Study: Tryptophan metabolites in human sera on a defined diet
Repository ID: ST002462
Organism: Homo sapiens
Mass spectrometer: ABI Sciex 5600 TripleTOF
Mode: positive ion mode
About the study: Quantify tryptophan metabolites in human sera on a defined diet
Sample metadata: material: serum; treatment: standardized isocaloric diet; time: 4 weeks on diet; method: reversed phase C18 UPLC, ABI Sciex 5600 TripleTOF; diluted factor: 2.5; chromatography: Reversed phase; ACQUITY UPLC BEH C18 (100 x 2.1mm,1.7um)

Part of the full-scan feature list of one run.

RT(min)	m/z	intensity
1.57	367.347	3.5e2
1.57	277.181	3.2e2
1.57	141.178	2.7e2
1.57	355.152	2.2e2
1.57	99.053	2.2e2
1.57	162.093	2.2e2
1.57	351.348	2.1e2
1.57	168.120	2.0e2
1.57	219.128	1.9e2
1.57	198.099	1.9e2
1.57	234.119	1.9e2
1.57	369.365	1.8e2
1.57	242.284	1.8e2
1.57	114.982	1.7e2
1.57	109.111	1.7e2
1.57	162.075	1.6e2
1.57	239.264	1.6e2
1.57	167.087	1.5e2
1.57	280.132	1.4e2
1.57	197.151	1.4e2
1.57	230.129	1.4e2
1.57	124.051	1.3e2
1.57	151.127	1.3e2
1.57	113.070	1.2e2
1.57	119.097	1.2e2
1.57	162.130	1.2e2
1.57	131.093	1.1e2
1.57	171.163	1.1e2
1.57	182.082	1.1e2
1.57	373.319	1.0e2
1.57	108.090	1.0e2
1.57	147.092	9.9e1
1.57	199.192	9.6e1
1.57	445.177	9.5e1
1.57	188.113	8.7e1
1.57	163.093	8.4e1
1.57	184.078	7.4e1
1.57	175.133	7.2e1
1.57	97.073	7.1e1
1.57	123.128	7.0e1
